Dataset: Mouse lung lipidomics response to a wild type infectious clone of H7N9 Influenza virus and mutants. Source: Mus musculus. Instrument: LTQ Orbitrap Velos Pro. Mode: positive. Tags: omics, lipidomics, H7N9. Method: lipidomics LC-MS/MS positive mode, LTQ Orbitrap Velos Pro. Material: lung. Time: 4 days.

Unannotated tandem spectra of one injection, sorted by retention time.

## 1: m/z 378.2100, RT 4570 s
m/z 97.0156 0.115 / 99.0450 0.139 / 100.0802 0.202 / 123.0509 0.132 / 157.0715 0.115 / 318.2942 0.163 / 319.1962 0.109 / 320.3146 0.136 / 332.3009 0.102 / 333.2440 0.135 / 343.2174 0.164 / 359.1896 0.125 / 360.2383 1.000 / 361.2005 0.458

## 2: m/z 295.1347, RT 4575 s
m/z 123.0611 0.083 / 137.1277 0.053 / 149.1423 0.056 / 159.1654 0.053 / 193.1734 0.049 / 207.2220 0.058 / 235.0849 0.135 / 237.1077 0.518 / 249.2175 0.086 / 253.1026 0.118 / 259.2750 0.112 / 267.2635 0.072 / 277.1778 1.000 / 278.3049 0.061

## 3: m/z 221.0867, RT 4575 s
m/z 90.9520 0.006 / 102.9520 0.014 / 104.9677 0.034 / 116.9676 0.024 / 118.9833 0.327 / 132.9987 0.024 / 136.9937 0.009 / 160.9258 0.006 / 161.0299 0.292 / 179.0405 0.086 / 203.1416 0.006 / 203.1780 0.006 / 221.0870 1.000

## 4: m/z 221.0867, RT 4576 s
m/z 119.1097 0.028 / 123.1380 0.046 / 137.1340 0.028 / 147.1175 0.043 / 149.1732 0.046 / 151.1830 0.044 / 160.9945 0.275 / 163.1706 0.122 / 165.1149 0.028 / 177.1281 0.043 / 179.0937 0.123 / 193.1802 0.045 / 203.1183 1.000 / 203.9618 0.041

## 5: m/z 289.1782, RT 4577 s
m/z 106.0633 0.406 / 191.2288 0.074 / 219.2609 0.074 / 227.2315 0.072 / 228.1525 0.096 / 229.0988 0.549 / 230.1368 0.235 / 231.1551 0.091 / 244.2155 0.079 / 247.1509 0.089 / 253.2186 0.080 / 261.2236 0.092 / 271.2203 1.000 / 272.2361 0.171

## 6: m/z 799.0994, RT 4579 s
m/z 184.0269 0.192 / 429.0673 0.124 / 525.5822 0.118 / 656.6327 0.092 / 657.6954 0.150 / 668.0061 0.118 / 669.2855 0.102 / 738.5939 0.145 / 739.6539 0.575 / 740.6660 0.236 / 763.7632 0.124 / 780.7301 0.778 / 781.6973 1.000 / 782.7767 0.178

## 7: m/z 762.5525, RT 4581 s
m/z 100.1117 0.822 / 124.9991 0.023 / 184.0722 1.000 / 185.0757 0.030 / 186.0764 0.016 / 495.2634 0.069 / 551.3248 0.127 / 607.3876 0.097 / 663.4479 0.023

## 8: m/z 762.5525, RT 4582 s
m/z 183.9985 0.215 / 185.0201 0.010 / 577.5298 0.018 / 607.3536 0.101 / 645.5553 0.010 / 663.4866 1.000 / 664.2726 0.019 / 717.7455 0.010 / 726.6573 0.018 / 743.8368 0.019 / 744.7013 0.081 / 745.6866 0.031

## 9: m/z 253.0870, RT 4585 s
m/z 111.0991 0.027 / 123.1121 0.032 / 137.1276 0.022 / 168.9583 0.083 / 177.0541 0.024 / 179.1726 0.048 / 193.0199 0.164 / 195.0458 0.216 / 207.1419 0.044 / 211.0150 1.000 / 211.9150 0.022 / 217.1418 0.089 / 235.1894 0.503 / 236.1908 0.031

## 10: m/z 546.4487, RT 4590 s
m/z 156.0744 0.012 / 307.3012 0.013 / 411.3595 0.020 / 447.3293 1.000 / 448.0967 0.040 / 469.2908 0.011 / 488.1488 0.023 / 501.4295 0.017 / 511.3506 0.015 / 527.6061 0.024 / 528.5063 0.087 / 529.4124 0.130

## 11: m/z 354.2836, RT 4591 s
m/z 103.0732 1.000 / 175.0413 0.741 / 335.3459 0.019 / 336.3696 0.088 / 337.2101 0.343

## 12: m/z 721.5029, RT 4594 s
m/z 184.0555 0.283 / 184.9839 0.149 / 547.4925 0.135 / 591.4919 0.137 / 623.6906 0.154 / 661.5258 0.597 / 663.7072 0.124 / 675.9923 0.117 / 676.9285 0.197 / 685.5000 0.178 / 686.5668 0.113 / 702.8834 0.226 / 703.6761 1.000 / 704.8691 0.265

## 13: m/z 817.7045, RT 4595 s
m/z 184.0057 1.000 / 185.0683 0.144 / 186.0869 0.067 / 632.6870 0.049 / 677.6918 0.024 / 741.7490 0.021 / 743.6796 0.028 / 757.6342 0.052 / 759.7396 0.036 / 781.9181 0.040 / 782.9467 0.032 / 798.9677 0.094 / 799.8071 0.419 / 800.7672 0.115

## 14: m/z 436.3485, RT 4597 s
m/z 100.0942 0.689 / 322.9324 0.032 / 324.0452 0.029 / 324.8997 0.054 / 337.3378 0.036 / 373.2211 0.019 / 376.3866 0.039 / 378.3077 0.026 / 380.2068 0.019 / 391.2565 1.000 / 401.2991 0.026 / 417.4632 0.049 / 418.3626 0.206 / 419.2889 0.091

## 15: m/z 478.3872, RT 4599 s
m/z 100.1055 0.019 / 140.9914 0.015 / 289.2091 0.015 / 379.2768 0.028 / 404.3136 0.014 / 415.0807 0.023 / 418.2690 0.021 / 420.3248 0.029 / 433.3080 1.000 / 433.9793 0.024 / 442.3831 0.027 / 443.3023 0.015 / 460.4075 0.207 / 461.3425 0.081

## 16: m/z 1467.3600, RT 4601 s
m/z 563.6996 0.254 / 694.8743 0.251 / 862.7169 0.558 / 875.2812 0.335 / 1005.6353 0.388 / 1197.3326 0.180 / 1335.7555 0.843 / 1370.4359 0.632 / 1406.0885 0.896 / 1435.5055 0.211 / 1436.5907 0.372 / 1449.7894 1.000 / 1450.5029 0.417 / 1451.1769 0.248

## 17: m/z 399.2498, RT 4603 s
m/z 111.0098 0.011 / 129.0518 0.027 / 199.0467 0.155 / 225.1815 0.014 / 255.1856 0.213 / 273.2296 0.043 / 299.1705 1.000 / 299.7822 0.076 / 339.3264 0.014 / 353.4130 0.021 / 363.3516 0.016 / 381.3098 0.108 / 382.2764 0.025

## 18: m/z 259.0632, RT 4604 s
m/z 117.1179 0.103 / 123.0529 0.151 / 175.1597 0.079 / 185.1387 0.128 / 199.1889 0.365 / 200.1131 0.105 / 201.1970 0.279 / 203.2210 0.082 / 216.2007 0.091 / 217.1061 0.377 / 223.1060 0.095 / 240.2237 0.118 / 241.2356 1.000 / 242.2513 0.395

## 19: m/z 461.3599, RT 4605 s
m/z 100.1116 0.122 / 101.1152 0.045 / 149.0223 1.000 / 161.8206 0.020 / 167.0318 0.033 / 195.0299 0.024 / 195.8292 0.020 / 255.1190 0.039 / 344.1513 0.027 / 345.2835 0.023 / 356.1883 0.022 / 387.1712 0.085 / 389.2505 0.026 / 461.3639 0.031

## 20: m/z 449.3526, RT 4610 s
m/z 85.0866 0.228 / 99.0726 0.226 / 100.0805 0.152 / 141.0332 0.808 / 142.0466 0.630 / 143.0513 0.167 / 289.0624 0.379 / 290.0862 0.870 / 291.1001 1.000 / 308.1599 0.357 / 309.1453 0.358 / 389.3374 0.161 / 431.3465 0.689 / 432.2731 0.145

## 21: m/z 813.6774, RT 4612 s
m/z 184.0416 1.000 / 627.6860 0.019 / 628.7088 0.142 / 736.9625 0.012 / 750.8684 0.013 / 753.6763 0.043 / 754.6493 0.023 / 755.7269 0.033 / 777.7308 0.012 / 785.8514 0.010 / 795.7618 0.417 / 796.7020 0.036

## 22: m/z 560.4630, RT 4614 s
m/z 352.2262 0.052 / 407.3383 0.065 / 430.3610 0.052 / 461.3954 0.630 / 472.5141 0.056 / 486.3812 0.071 / 497.3769 0.103 / 500.4250 0.124 / 502.4379 0.108 / 515.3892 0.093 / 524.6382 0.089 / 525.3582 0.060 / 542.4916 1.000 / 543.3665 0.325

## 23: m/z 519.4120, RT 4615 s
m/z 419.2478 0.072 / 420.2834 0.084 / 431.4336 0.067 / 445.3098 0.083 / 457.4961 0.073 / 459.4617 0.124 / 461.2602 0.219 / 473.4107 0.079 / 483.3697 0.090 / 500.6946 0.129 / 501.4280 1.000 / 502.3819 0.183 / 503.0715 0.077 / 510.8499 0.078

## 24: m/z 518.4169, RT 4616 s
m/z 156.1958 0.097 / 388.3900 0.157 / 419.3159 0.937 / 443.4538 0.093 / 458.4039 0.174 / 459.4632 0.105 / 460.3624 0.261 / 461.4804 0.122 / 473.3708 0.426 / 482.4765 0.111 / 483.4568 0.153 / 499.5509 0.258 / 500.4713 1.000 / 501.4582 0.809

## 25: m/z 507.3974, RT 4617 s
m/z 419.5106 0.029 / 431.3870 0.035 / 433.3841 0.039 / 447.3469 0.104 / 448.3752 0.098 / 449.3364 0.068 / 450.0315 0.057 / 461.4355 0.139 / 462.3591 1.000 / 463.2285 0.030 / 471.4382 0.097 / 488.5684 0.060 / 489.4523 0.666 / 490.4142 0.102

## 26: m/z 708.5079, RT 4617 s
m/z 100.1116 0.080 / 106.8480 0.013 / 133.0846 0.023 / 184.0722 0.117 / 185.0758 0.027 / 257.2863 0.014 / 262.2159 0.014 / 277.2156 0.018 / 334.7545 0.013 / 439.2014 0.035 / 495.2627 0.710 / 551.3246 1.000 / 607.3870 0.570 / 663.4484 0.120

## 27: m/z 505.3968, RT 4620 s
m/z 211.2239 0.047 / 345.1389 0.051 / 393.3787 0.051 / 429.3846 0.054 / 444.8327 0.068 / 445.4801 0.172 / 447.2908 0.178 / 459.5341 0.121 / 460.3651 0.123 / 463.3664 0.058 / 477.3954 0.078 / 487.3995 1.000 / 488.3581 0.354 / 497.2765 0.115

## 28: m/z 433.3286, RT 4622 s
m/z 99.0819 0.155 / 127.0451 0.530 / 141.0513 0.597 / 148.9364 0.161 / 210.9166 0.040 / 275.0746 0.925 / 289.0949 1.000 / 293.1292 0.309 / 307.1598 0.218 / 320.8985 0.357 / 322.8943 0.292 / 373.1935 0.040 / 415.3895 0.177 / 416.2714 0.086

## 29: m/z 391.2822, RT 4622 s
m/z 113.0797 0.313 / 148.9683 0.966 / 166.9892 0.173 / 233.1795 0.016 / 251.0966 0.014 / 259.7271 0.012 / 261.0631 0.188 / 279.1153 1.000 / 279.9921 0.019 / 289.1443 0.015 / 349.1114 0.021 / 355.3434 0.019 / 373.3363 0.101 / 374.3149 0.012

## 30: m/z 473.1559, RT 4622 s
m/z 100.1118 0.034 / 103.0749 0.126 / 116.9674 0.198 / 123.0798 0.018 / 134.9787 0.018 / 167.1531 0.020 / 195.0347 1.000 / 218.9394 0.016 / 237.0815 0.336 / 309.3169 0.015 / 341.1485 0.017 / 361.1560 0.050 / 382.9191 0.016 / 417.2161 0.100

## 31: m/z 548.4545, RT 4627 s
m/z 305.1981 0.135 / 306.1947 0.124 / 418.2681 0.172 / 431.4502 0.109 / 448.3960 0.184 / 449.4071 0.633 / 475.4523 0.173 / 485.2133 0.105 / 488.4113 0.109 / 490.3876 0.216 / 493.0604 0.104 / 513.4386 0.127 / 530.3849 1.000 / 531.3743 0.434

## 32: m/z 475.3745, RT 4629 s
m/z 141.0989 0.160 / 155.1780 0.141 / 237.0946 0.113 / 239.1309 0.128 / 289.1411 0.276 / 303.1599 0.174 / 307.2584 0.137 / 317.2481 0.202 / 335.3241 0.111 / 363.2538 0.163 / 417.3965 0.114 / 419.2191 1.000 / 457.3748 0.639 / 458.3798 0.124

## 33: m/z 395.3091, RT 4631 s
m/z 111.1153 0.059 / 123.0438 0.100 / 125.1372 0.056 / 137.1298 0.060 / 151.1255 0.117 / 191.1523 0.050 / 193.1176 0.128 / 335.2683 0.210 / 337.3140 0.055 / 349.3757 0.091 / 351.3604 0.052 / 359.3565 0.211 / 377.2876 1.000 / 378.1967 0.173

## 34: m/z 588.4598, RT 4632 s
m/z 142.0840 0.420 / 447.3860 0.082 / 458.4709 0.103 / 471.5705 0.089 / 489.4325 0.153 / 500.4916 0.090 / 525.4117 0.103 / 528.5355 0.253 / 529.5320 0.079 / 530.4720 0.158 / 552.6666 0.146 / 553.4164 0.186 / 570.5905 1.000 / 571.5005 0.670

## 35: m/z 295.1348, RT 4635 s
m/z 123.0347 0.081 / 137.0367 0.062 / 177.0839 0.051 / 179.1498 0.047 / 207.1378 0.045 / 235.1508 0.093 / 237.0390 1.000 / 239.1556 0.050 / 249.0587 0.044 / 253.0973 0.055 / 259.1751 0.107 / 267.2297 0.055 / 277.1310 0.894 / 278.0681 0.069

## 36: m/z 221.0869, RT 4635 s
m/z 90.9519 0.014 / 102.9519 0.023 / 104.9676 0.070 / 116.9675 0.043 / 118.9831 0.579 / 132.9986 0.037 / 136.9935 0.016 / 160.9254 0.007 / 161.0297 0.431 / 161.1317 0.007 / 179.0402 0.136 / 203.1047 0.007 / 203.1784 0.007 / 221.0866 1.000

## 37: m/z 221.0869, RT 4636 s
m/z 111.0673 0.056 / 121.1399 0.093 / 123.0888 0.076 / 135.0905 0.061 / 149.0619 0.060 / 151.1625 0.077 / 160.9578 0.398 / 161.9488 0.052 / 163.1658 0.370 / 164.9704 0.147 / 179.1108 0.153 / 193.1046 0.117 / 203.1182 1.000 / 204.0736 0.066

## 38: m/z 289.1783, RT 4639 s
m/z 106.1121 0.416 / 161.0695 0.099 / 171.1701 0.094 / 177.1633 0.068 / 179.1603 0.116 / 227.2824 0.116 / 228.1365 0.181 / 229.0966 0.566 / 230.0927 0.173 / 243.2414 0.110 / 245.1766 0.074 / 247.0506 0.135 / 271.2226 1.000 / 272.1920 0.232

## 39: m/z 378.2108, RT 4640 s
m/z 97.0914 0.102 / 100.1274 0.216 / 113.1476 0.093 / 115.0372 0.087 / 123.0438 0.164 / 315.2825 0.097 / 318.3358 0.148 / 320.2969 0.082 / 332.0427 0.138 / 333.2768 0.106 / 343.1654 0.155 / 359.3716 0.225 / 360.2713 1.000 / 361.2411 0.531

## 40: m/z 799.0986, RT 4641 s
m/z 100.1120 0.198 / 146.9796 0.061 / 184.0722 1.000 / 185.0766 0.067 / 239.1252 0.056 / 262.0173 0.055 / 314.9217 0.065 / 335.6678 0.057 / 428.0624 0.074 / 429.0635 0.422 / 553.2617 0.056 / 593.5851 0.068 / 594.5950 0.058 / 739.5518 0.157

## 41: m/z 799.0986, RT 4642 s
m/z 184.0021 0.321 / 427.1206 0.095 / 429.2158 0.106 / 605.0240 0.148 / 657.6145 0.133 / 669.5420 0.097 / 736.9382 0.103 / 739.5988 0.806 / 740.7174 0.304 / 755.7094 0.105 / 765.5725 0.147 / 780.6980 0.779 / 781.6978 1.000 / 782.6825 0.136

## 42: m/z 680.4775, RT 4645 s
m/z 486.8634 0.037 / 550.4513 0.035 / 568.3572 0.055 / 604.5934 0.030 / 606.5980 0.070 / 608.4538 0.052 / 620.6356 0.050 / 622.6203 0.081 / 624.3760 0.348 / 644.5876 0.033 / 645.5355 0.049 / 661.8500 0.066 / 662.5308 1.000 / 663.5592 0.275

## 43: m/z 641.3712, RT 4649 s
m/z 194.9736 0.314 / 283.1891 0.165 / 284.2984 0.129 / 311.2989 0.158 / 511.5043 0.096 / 565.6195 0.121 / 567.4752 0.113 / 581.4235 0.111 / 583.4543 0.237 / 596.7509 0.110 / 597.6845 0.101 / 622.5523 0.346 / 623.5457 1.000 / 624.5646 0.289

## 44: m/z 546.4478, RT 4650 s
m/z 156.1119 0.015 / 183.1751 0.012 / 270.1101 0.012 / 310.1817 0.013 / 429.1687 0.013 / 447.3285 1.000 / 448.2902 0.015 / 451.1115 0.014 / 488.2820 0.036 / 510.4123 0.018 / 511.2639 0.028 / 527.6272 0.018 / 528.4481 0.099 / 529.4792 0.130

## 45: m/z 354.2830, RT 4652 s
m/z 100.1232 0.012 / 103.0348 1.000 / 163.1056 0.010 / 175.0009 0.712 / 335.2556 0.012 / 336.4127 0.082 / 337.2081 0.303

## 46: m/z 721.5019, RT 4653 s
m/z 184.0189 0.589 / 537.5771 0.102 / 578.5851 0.115 / 591.5066 0.240 / 597.6234 0.170 / 647.5752 0.110 / 661.5508 0.547 / 663.4696 0.317 / 676.8944 0.136 / 677.7854 0.125 / 686.5875 0.114 / 702.9237 0.189 / 703.6488 1.000 / 704.5931 0.319

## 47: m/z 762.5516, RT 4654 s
m/z 100.1117 0.834 / 124.9992 0.025 / 184.0722 1.000 / 185.0758 0.031 / 186.0767 0.013 / 495.2630 0.072 / 551.3252 0.132 / 607.3878 0.091 / 663.4485 0.020

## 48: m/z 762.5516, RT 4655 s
m/z 183.9872 0.226 / 185.0210 0.014 / 505.1204 0.012 / 577.6930 0.016 / 607.4507 0.083 / 663.4857 1.000 / 664.7462 0.018 / 702.6433 0.014 / 704.5698 0.012 / 726.5096 0.014 / 727.7578 0.015 / 744.0037 0.025 / 744.7742 0.075 / 745.7335 0.023

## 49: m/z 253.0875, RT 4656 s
m/z 95.0852 0.030 / 100.1117 0.061 / 108.9260 0.674 / 109.1007 0.044 / 116.9674 0.080 / 121.1006 0.032 / 123.0794 0.027 / 126.9364 0.146 / 132.9622 0.209 / 150.9728 0.064 / 168.9830 1.000 / 195.0349 0.083 / 211.0295 0.171 / 235.1650 0.028

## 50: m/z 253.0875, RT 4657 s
m/z 111.1255 0.024 / 122.9581 0.028 / 137.0615 0.023 / 168.9431 0.073 / 177.0500 0.024 / 192.9254 0.134 / 195.0165 0.186 / 197.1561 0.034 / 207.1655 0.049 / 210.9768 1.000 / 217.0824 0.092 / 225.1399 0.020 / 235.1455 0.531 / 236.2350 0.030

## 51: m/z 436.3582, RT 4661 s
m/z 100.1033 0.529 / 322.9292 0.030 / 324.0548 0.026 / 324.9603 0.058 / 337.2143 0.024 / 376.4067 0.045 / 378.3652 0.027 / 391.2826 1.000 / 392.1376 0.025 / 400.4041 0.025 / 401.3007 0.019 / 417.4800 0.047 / 418.3780 0.210 / 419.3214 0.087

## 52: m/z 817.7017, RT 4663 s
m/z 183.9813 1.000 / 184.9960 0.173 / 186.0277 0.047 / 632.7155 0.023 / 676.6654 0.033 / 677.6426 0.024 / 699.7102 0.021 / 757.7572 0.065 / 759.7405 0.070 / 771.8121 0.023 / 781.8373 0.034 / 798.9044 0.086 / 799.8020 0.356 / 800.8429 0.063

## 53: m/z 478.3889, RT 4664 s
m/z 348.2298 0.016 / 379.3585 0.017 / 404.3256 0.012 / 415.2334 0.013 / 418.2967 0.038 / 420.3463 0.022 / 421.2586 0.014 / 431.8654 0.017 / 433.3387 1.000 / 434.2890 0.037 / 442.3757 0.023 / 443.2818 0.017 / 460.4247 0.236 / 461.3825 0.087

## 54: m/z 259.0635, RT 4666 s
m/z 117.1448 0.090 / 121.1300 0.099 / 157.0085 0.094 / 183.0856 0.100 / 185.1655 0.128 / 199.1778 0.427 / 201.0168 0.123 / 203.1143 0.181 / 213.1627 0.185 / 217.0671 0.583 / 231.1195 0.281 / 240.0653 0.099 / 241.0931 1.000 / 242.1347 0.493

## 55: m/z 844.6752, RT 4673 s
m/z 184.0028 1.000 / 184.9755 0.061 / 588.6648 0.026 / 659.6849 0.076 / 759.6940 0.027 / 766.8986 0.023 / 772.5492 0.023 / 782.8162 0.032 / 784.8613 0.030 / 786.6765 0.054 / 800.8462 0.022 / 808.6700 0.038 / 826.7582 0.468 / 827.8169 0.088

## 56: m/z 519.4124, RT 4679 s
m/z 195.1086 0.058 / 281.1572 0.061 / 420.2805 0.103 / 431.3325 0.081 / 443.2603 0.112 / 445.3310 0.091 / 459.3094 0.196 / 461.4285 0.197 / 477.2007 0.059 / 483.5198 0.089 / 500.5075 0.092 / 501.4241 1.000 / 502.3610 0.199 / 503.3193 0.066

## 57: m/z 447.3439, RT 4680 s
m/z 85.0869 0.170 / 99.0993 0.148 / 141.0709 0.646 / 148.9608 0.045 / 287.0824 0.016 / 289.0541 1.000 / 289.9416 0.015 / 307.1370 0.333 / 429.4175 0.013 / 431.2771 0.015

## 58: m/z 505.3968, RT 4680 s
m/z 281.0736 0.109 / 388.3141 0.123 / 406.3180 0.092 / 417.2530 0.106 / 445.2935 0.346 / 447.2271 0.221 / 448.1873 0.136 / 459.4754 0.253 / 460.3636 0.141 / 463.4949 0.103 / 486.9731 0.278 / 487.5826 1.000 / 488.3375 0.589 / 496.9779 0.134

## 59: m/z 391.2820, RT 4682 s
m/z 113.0957 0.300 / 148.9452 0.902 / 166.9682 0.204 / 233.1470 0.018 / 261.1039 0.169 / 279.0955 1.000 / 279.8068 0.012 / 289.2650 0.011 / 331.2291 0.014 / 333.2375 0.017 / 372.6894 0.015 / 373.3726 0.108 / 374.2643 0.031

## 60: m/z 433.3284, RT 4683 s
m/z 85.0903 0.352 / 99.0891 0.163 / 127.0515 0.553 / 141.0723 0.680 / 148.9547 0.193 / 275.0522 1.000 / 289.0323 0.946 / 293.1259 0.296 / 307.1503 0.253 / 318.8708 0.047 / 320.8680 0.476 / 322.8907 0.313 / 415.3567 0.206 / 416.2904 0.073
